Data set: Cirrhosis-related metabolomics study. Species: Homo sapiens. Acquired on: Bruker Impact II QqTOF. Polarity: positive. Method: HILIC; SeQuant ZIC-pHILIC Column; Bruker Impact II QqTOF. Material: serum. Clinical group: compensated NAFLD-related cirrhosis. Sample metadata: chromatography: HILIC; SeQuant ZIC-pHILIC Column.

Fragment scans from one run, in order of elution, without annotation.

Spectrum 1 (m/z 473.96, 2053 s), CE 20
strong (>30%): 464.97 473.97

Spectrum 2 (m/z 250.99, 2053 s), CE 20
strong (>30%): 196.97 223.98 241.99 250.99

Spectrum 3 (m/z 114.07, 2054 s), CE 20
strong (>30%): 70.07 114.07

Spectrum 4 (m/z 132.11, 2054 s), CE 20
strong (>30%): 86.10

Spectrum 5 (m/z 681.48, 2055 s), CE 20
strong (>30%): 663.46 664.47
medium (5-30%): 607.40 608.40 665.47

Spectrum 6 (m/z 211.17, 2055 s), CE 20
strong (>30%): 89.06

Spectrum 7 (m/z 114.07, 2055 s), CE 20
strong (>30%): 70.07 114.07

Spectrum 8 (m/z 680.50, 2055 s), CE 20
strong (>30%): 663.46 664.47
medium (5-30%): 607.40 665.47

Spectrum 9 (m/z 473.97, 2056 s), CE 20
strong (>30%): 464.97 473.96

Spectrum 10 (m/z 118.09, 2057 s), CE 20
strong (>30%): 72.08
medium (5-30%): 70.07

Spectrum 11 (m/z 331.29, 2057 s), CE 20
strong (>30%): 91.06
medium (5-30%): 149.03

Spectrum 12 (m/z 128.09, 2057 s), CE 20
strong (>30%): 84.09

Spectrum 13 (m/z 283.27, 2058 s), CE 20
strong (>30%): 73.03

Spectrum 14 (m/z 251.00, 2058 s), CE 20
strong (>30%): 196.97 223.98 241.99 251.00

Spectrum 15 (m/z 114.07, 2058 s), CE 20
strong (>30%): 70.07 114.07

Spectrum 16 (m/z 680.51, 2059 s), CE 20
strong (>30%): 663.46 664.46
medium (5-30%): 607.41 608.41 665.47

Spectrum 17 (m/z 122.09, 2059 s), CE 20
strong (>30%): 122.10

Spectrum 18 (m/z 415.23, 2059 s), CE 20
strong (>30%): 119.09

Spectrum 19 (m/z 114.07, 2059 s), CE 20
strong (>30%): 70.07 114.07

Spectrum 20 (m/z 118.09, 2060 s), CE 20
strong (>30%): 72.08
medium (5-30%): 70.07

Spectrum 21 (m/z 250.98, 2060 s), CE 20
strong (>30%): 196.97 223.98 241.99 250.99

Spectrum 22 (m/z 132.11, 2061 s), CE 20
strong (>30%): 86.10
medium (5-30%): 89.08

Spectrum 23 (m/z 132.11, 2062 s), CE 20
strong (>30%): 86.10
medium (5-30%): 69.07 89.08

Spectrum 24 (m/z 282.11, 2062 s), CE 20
strong (>30%): 73.03 282.11

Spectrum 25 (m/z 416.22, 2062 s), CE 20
strong (>30%): 119.09

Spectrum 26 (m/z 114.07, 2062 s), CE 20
strong (>30%): 70.07 114.07

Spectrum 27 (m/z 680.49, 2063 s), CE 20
strong (>30%): 663.46 664.47
medium (5-30%): 607.40 608.40 665.48

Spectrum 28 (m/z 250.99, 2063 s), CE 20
strong (>30%): 196.97 223.98 241.99 250.99

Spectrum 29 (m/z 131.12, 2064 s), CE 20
strong (>30%): 86.10
medium (5-30%): 84.08 89.08

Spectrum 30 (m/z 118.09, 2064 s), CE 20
strong (>30%): 72.08

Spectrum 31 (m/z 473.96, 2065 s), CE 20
strong (>30%): 464.97 473.97

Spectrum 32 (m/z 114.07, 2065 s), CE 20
strong (>30%): 70.07 114.07

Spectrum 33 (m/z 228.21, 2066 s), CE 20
strong (>30%): 69.07 81.07 83.09 95.09 97.10 109.11

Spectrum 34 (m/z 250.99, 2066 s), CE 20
strong (>30%): 196.97 223.98 241.99 251.00

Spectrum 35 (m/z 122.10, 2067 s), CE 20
strong (>30%): 122.10

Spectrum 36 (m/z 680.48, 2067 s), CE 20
strong (>30%): 663.47 664.47
medium (5-30%): 607.40 608.41 665.47

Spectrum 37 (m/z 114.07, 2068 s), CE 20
strong (>30%): 70.07 114.07

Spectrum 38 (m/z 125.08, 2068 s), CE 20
strong (>30%): 84.05 125.08

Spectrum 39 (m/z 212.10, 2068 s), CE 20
strong (>30%): 212.10

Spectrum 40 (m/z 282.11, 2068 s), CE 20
strong (>30%): 73.03 282.11

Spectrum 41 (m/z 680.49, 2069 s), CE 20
strong (>30%): 663.46 664.47
medium (5-30%): 607.40 665.47

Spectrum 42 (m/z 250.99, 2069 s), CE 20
strong (>30%): 196.97 223.98 241.99 250.99

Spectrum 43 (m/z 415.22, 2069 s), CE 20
strong (>30%): 119.09
medium (5-30%): 135.09

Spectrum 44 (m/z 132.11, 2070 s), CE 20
strong (>30%): 86.10
medium (5-30%): 72.05

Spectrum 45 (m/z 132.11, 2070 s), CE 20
strong (>30%): 86.10
medium (5-30%): 89.08

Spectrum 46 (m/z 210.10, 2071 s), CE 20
strong (>30%): 150.07

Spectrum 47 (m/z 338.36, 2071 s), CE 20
strong (>30%): 90.06 171.11 338.35

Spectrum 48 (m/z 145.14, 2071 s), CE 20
strong (>30%): 98.10

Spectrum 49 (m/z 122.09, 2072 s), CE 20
strong (>30%): 122.10

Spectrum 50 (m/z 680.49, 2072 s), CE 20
strong (>30%): 663.46 664.47
medium (5-30%): 607.40 608.41 665.47

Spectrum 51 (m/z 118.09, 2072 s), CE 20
strong (>30%): 72.08
medium (5-30%): 70.07

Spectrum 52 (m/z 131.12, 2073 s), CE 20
strong (>30%): 86.10

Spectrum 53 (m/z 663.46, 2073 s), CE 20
strong (>30%): 663.46

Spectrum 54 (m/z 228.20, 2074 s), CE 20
strong (>30%): 81.07 95.09

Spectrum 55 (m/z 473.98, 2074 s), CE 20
strong (>30%): 464.96 473.96

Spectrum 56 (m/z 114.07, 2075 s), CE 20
strong (>30%): 70.07 114.07

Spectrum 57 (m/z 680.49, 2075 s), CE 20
strong (>30%): 663.46 664.47
medium (5-30%): 607.40 608.40 665.47

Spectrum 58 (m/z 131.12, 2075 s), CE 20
strong (>30%): 86.10
medium (5-30%): 69.07 89.08 131.12

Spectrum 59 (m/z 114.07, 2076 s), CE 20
strong (>30%): 70.07 114.07

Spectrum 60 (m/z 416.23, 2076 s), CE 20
strong (>30%): 119.09

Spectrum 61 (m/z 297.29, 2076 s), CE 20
strong (>30%): 87.05

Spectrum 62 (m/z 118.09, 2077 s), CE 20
strong (>30%): 72.08

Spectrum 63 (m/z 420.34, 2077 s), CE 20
strong (>30%): 171.14

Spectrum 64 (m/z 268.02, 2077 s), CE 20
strong (>30%): 223.98 241.99 250.99 251.99

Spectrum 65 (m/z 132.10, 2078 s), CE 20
strong (>30%): 86.10
medium (5-30%): 89.07

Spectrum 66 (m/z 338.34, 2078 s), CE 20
strong (>30%): 90.06 338.35

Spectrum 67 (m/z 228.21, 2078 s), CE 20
strong (>30%): 81.07 95.09 109.11

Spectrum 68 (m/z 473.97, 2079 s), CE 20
strong (>30%): 473.97

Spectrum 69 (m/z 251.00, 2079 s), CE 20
strong (>30%): 196.97 223.98 241.99 250.99

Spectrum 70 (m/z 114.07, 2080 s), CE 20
strong (>30%): 70.07 114.07

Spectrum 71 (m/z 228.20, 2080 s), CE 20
strong (>30%): 69.07 81.07 83.09 95.09 109.11 175.16

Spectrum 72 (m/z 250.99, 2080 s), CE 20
strong (>30%): 196.97 223.98 241.99
medium (5-30%): 250.99

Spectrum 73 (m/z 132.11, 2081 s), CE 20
strong (>30%): 86.10

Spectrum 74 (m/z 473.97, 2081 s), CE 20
strong (>30%): 464.96 473.97

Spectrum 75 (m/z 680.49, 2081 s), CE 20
strong (>30%): 663.46 664.47
medium (5-30%): 607.40 608.41

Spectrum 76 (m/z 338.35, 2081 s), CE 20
strong (>30%): 90.06 338.35

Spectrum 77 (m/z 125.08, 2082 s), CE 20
strong (>30%): 84.05 125.08

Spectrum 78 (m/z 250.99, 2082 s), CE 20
strong (>30%): 196.97 223.98 241.99 250.99

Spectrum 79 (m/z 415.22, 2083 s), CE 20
strong (>30%): 119.09

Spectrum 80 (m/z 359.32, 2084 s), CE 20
strong (>30%): 163.08

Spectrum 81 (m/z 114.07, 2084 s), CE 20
strong (>30%): 70.07 114.07

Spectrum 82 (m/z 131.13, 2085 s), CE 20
strong (>30%): 86.10
medium (5-30%): 89.08

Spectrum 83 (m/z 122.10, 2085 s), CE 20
strong (>30%): 122.10

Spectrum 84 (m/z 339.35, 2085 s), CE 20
strong (>30%): 90.06

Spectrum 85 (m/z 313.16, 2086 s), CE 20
strong (>30%): 91.06
medium (5-30%): 149.03 297.29 311.20

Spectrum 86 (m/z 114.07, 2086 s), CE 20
strong (>30%): 70.07 114.07

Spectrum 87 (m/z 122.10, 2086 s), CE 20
strong (>30%): 122.10

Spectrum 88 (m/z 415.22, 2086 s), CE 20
strong (>30%): 119.09

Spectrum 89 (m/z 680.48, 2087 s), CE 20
strong (>30%): 663.47 664.47
medium (5-30%): 607.41 608.40 665.47

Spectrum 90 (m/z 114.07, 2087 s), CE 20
strong (>30%): 70.07 114.07

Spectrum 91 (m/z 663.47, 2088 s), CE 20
strong (>30%): 663.45
